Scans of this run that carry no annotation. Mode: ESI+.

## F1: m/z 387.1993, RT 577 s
99.041=18%
165.064=14%
223.062=23%
283.192=16%
329.026=17%
331.320=14%
385.165=16%
385.259=16%
385.295=18%
387.196=100%

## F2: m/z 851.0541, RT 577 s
300.069=12%
355.070=18%
371.103=12%
372.108=9%
543.960=11%
563.969=10%
655.966=16%
675.995=22%
808.005=100%
809.014=20%

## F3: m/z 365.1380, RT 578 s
123.082=11%
235.769=13%
261.108=15%
305.201=10%
305.242=10%
311.203=13%
336.198=13%
349.199=12%
363.180=15%
365.142=100%

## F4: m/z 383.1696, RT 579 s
125.061=89%
195.141=71%
209.070=55%
235.098=96%
263.125=58%
321.175=84%
325.233=55%
326.127=60%
338.352=65%
381.191=100%

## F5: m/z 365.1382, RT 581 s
137.095=9%
207.141=9%
267.122=7%
277.175=6%
293.141=9%
305.203=6%
305.234=9%
363.206=14%
363.264=6%
365.136=100%

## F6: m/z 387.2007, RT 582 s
123.079=24%
179.075=28%
230.943=38%
323.191=28%
325.175=33%
325.283=32%
339.349=30%
351.173=26%
385.299=31%
387.200=100%

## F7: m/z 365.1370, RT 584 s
108.091=10%
119.131=15%
123.092=18%
175.116=12%
177.013=8%
202.160=8%
291.166=11%
331.253=14%
363.225=14%
365.135=100%

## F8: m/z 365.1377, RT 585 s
100.115=10%
116.079=12%
125.141=14%
167.108=14%
187.146=10%
231.209=11%
237.111=11%
270.186=13%
363.184=11%
365.140=100%

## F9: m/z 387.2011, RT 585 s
111.046=19%
117.074=20%
138.061=22%
165.054=19%
195.103=17%
235.140=21%
269.138=17%
369.270=21%
385.178=19%
387.197=100%

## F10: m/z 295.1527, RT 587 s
109.099=13%
175.109=19%
193.121=17%
195.102=16%
235.089=12%
239.159=17%
256.264=12%
293.183=18%
293.208=12%
295.154=100%

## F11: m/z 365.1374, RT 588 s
124.086=6%
124.125=11%
127.112=14%
181.086=9%
185.128=10%
189.096=7%
199.103=9%
235.088=6%
363.278=7%
365.139=100%

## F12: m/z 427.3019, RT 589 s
181.077=68%
197.078=100%
205.121=59%
215.151=57%
235.135=89%
236.136=71%
255.115=66%
265.102=58%
425.213=84%
425.291=87%

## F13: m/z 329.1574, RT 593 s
124.053=13%
173.099=11%
181.070=14%
256.120=13%
270.276=11%
287.108=17%
291.050=10%
294.216=12%
312.258=16%
329.154=100%

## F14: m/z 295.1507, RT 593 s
111.050=26%
221.118=26%
233.122=13%
235.094=12%
239.092=16%
253.108=13%
293.131=13%
295.154=100%

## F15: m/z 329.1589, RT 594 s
137.057=22%
183.067=21%
190.123=16%
213.017=10%
251.911=12%
283.155=13%
327.151=14%
327.182=13%
327.393=15%
329.162=100%

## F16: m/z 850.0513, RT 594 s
97.006=8%
175.987=10%
245.935=10%
253.144=9%
299.926=9%
543.958=9%
563.975=10%
693.992=8%
808.003=100%
809.010=17%

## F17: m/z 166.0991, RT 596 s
106.904=4%
123.100=7%
124.085=19%
148.087=14%
166.098=100%

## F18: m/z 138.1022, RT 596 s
81.039=13%
138.103=100%

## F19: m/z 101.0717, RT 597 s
76.935=12%
98.006=6%
98.014=9%
101.071=100%

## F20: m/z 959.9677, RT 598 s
123.938=2%
181.085=3%
290.935=2%
295.202=2%
431.227=3%
441.981=2%
709.649=2%
957.959=2%
958.413=3%
959.964=100%

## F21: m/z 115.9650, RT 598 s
84.963=16%
92.949=6%
95.945=7%
112.970=7%
115.966=100%

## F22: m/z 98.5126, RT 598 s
87.005=100%
92.949=27%

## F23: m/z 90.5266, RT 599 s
87.005=63%
88.004=57%
88.023=66%
89.002=100%

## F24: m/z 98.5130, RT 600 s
81.938=7%
87.003=100%
87.102=5%
88.005=17%
88.950=9%
90.948=6%
95.016=16%
96.012=30%
97.011=15%

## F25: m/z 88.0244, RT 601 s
84.503=100%

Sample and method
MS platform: maXis
Preparation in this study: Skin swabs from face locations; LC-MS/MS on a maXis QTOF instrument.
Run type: pooled QC
Study: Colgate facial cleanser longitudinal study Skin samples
